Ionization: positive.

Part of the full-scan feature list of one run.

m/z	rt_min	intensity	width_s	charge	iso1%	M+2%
150.055	2.22	2.8e1	3	-	-	-
117.941	2.22	1.4e1	4	-	-	-
112.961	2.24	1.3e1	9	-	-	-
143.958	2.24	1.0e1	4	-	-	-
275.103	2.25	2.8e1	3	-	-	-
160.079	2.27	6.3e1	2	-	-	-
151.095	2.27	2.1e1	3	-	-	-
120.083	2.27	1.2e1	4	-	-	-
121.030	2.27	1.4e1	3	-	-	-
182.086	2.28	1.6e1	4	-	-	-
290.085	2.28	1.3e1	6	-	-	-
158.007	2.29	3.1e1	9	-	-	-
239.095	2.29	2.6e1	3	-	-	-
253.116	2.29	1.9e1	4	-	-	-
189.125	2.32	5.3e1	3	-	-	-
203.058	2.33	2.3e1	3	-	-	-
141.962	2.34	4.9e1	15	-	-	-
102.022	2.34	1.0e1	3	-	-	-
215.136	2.36	2.9e1	8	-	-	-
169.051	2.37	5.3e1	3	-	-	-
130.971	2.37	4.7e1	9	-	-	-
186.954	2.38	1.9e1	9	-	-	-
102.014	2.38	1.3e1	5	-	-	-
120.088	2.39	1.1e1	10	-	-	-
318.155	2.40	3.3e1	2	-	-	-
166.087	2.40	1.4e1	12	-	-	-
114.981	2.41	1.6e1	5	-	-	-
314.163	2.41	1.5e1	4	-	-	-
128.956	2.42	4.4e1	23	-	-	-
121.090	2.43	3.2e1	3	-	-	-
362.175	2.44	1.7e1	3	-	-	-
138.058	2.45	3.0e1	3	-	-	-
111.026	2.45	1.6e1	9	-	-	-
151.044	2.46	2.6e1	3	-	-	-
158.005	2.48	3.1e1	15	-	-	-
116.071	2.50	2.0e1	2	-	-	-
127.046	2.51	1.0e1	4	-	-	-
102.020	2.52	1.2e1	2	-	-	-
159.967	2.52	1.0e1	6	-	-	-
103.062	2.55	2.5e1	2	-	-	-
452.154	2.55	1.8e1	3	-	-	-
143.964	2.55	1.2e1	6	-	-	-
446.201	2.56	1.0e1	4	-	-	-
114.974	2.59	1.4e1	7	-	-	-
130.014	2.59	1.4e1	4	-	-	-
344.072	2.60	5.6e1	3	-	-	-
745.315	2.60	4.2e1	7	-	-	-
434.138	2.60	3.8e1	5	-	-	-
363.152	2.60	3.2e1	3	-	-	-
288.186	2.60	2.2e1	4	-	-	-
141.964	2.60	4.1e1	4	-	-	-
222.074	2.61	1.8e1	3	-	-	-
398.143	2.62	1.1e1	4	-	-	-
155.035	2.65	6.1e1	4	-	-	-
137.025	2.66	2.6e1	2	-	-	-
145.930	2.66	1.3e1	6	-	-	-
195.120	2.66	3.7e1	2	-	-	-
141.960	2.66	3.5e1	3	-	-	-
157.138	2.66	2.2e1	3	-	-	-
132.104	2.66	1.2e1	6	-	-	-
433.170	2.68	3.6e1	2	-	-	-
158.005	2.69	3.2e1	8	-	-	-
111.990	2.69	1.0e1	5	-	-	-
141.962	2.70	4.7e1	8	-	-	-
242.095	2.71	3.7e1	3	-	-	-
258.068	2.71	1.5e1	3	-	-	-
173.130	2.74	2.7e1	3	-	-	-
201.124	2.74	2.3e1	3	-	-	-
112.969	2.74	1.1e1	4	-	-	-
102.020	2.75	2.0e1	11	-	-	-
128.957	2.76	4.4e1	8	-	-	-
516.197	2.77	3.0e1	5	-	-	-
111.024	2.77	2.2e1	10	-	-	-
219.045	2.78	4.3e1	4	-	-	-
158.081	2.79	1.3e1	4	-	-	-
112.014	2.81	1.5e1	5	-	-	-
145.933	2.82	1.5e1	7	-	-	-
114.975	2.82	1.0e1	3	-	-	-
115.971	2.82	1.2e1	7	-	-	-
110.024	2.82	1.1e1	4	-	-	-
599.132	2.86	1.7e1	3	-	-	-
189.121	2.87	5.9e1	3	-	-	-
363.148	2.89	2.8e1	3	-	-	-
111.987	2.89	1.1e1	12	-	-	-
231.163	2.90	6.6e1	2	-	-	-
111.025	2.90	2.0e1	7	-	-	-
141.964	2.91	5.0e1	8	-	-	-
350.057	2.93	6.3e1	2	-	-	-
135.107	2.93	6.4e1	3	-	-	-
314.179	2.93	4.5e1	4	-	-	-
328.184	2.93	3.0e1	4	-	-	-
143.966	2.93	1.3e1	9	-	-	-
130.010	2.93	1.2e1	4	-	-	-
389.211	2.93	1.1e1	4	-	-	-
332.204	2.96	3.3e1	3	-	-	-
127.041	2.96	1.0e1	3	-	-	-
205.056	2.98	1.1e1	4	-	-	-
158.007	2.99	3.8e1	2	-	-	-
229.152	2.99	2.8e1	4	-	-	-
111.022	2.99	2.7e1	11	-	-	-
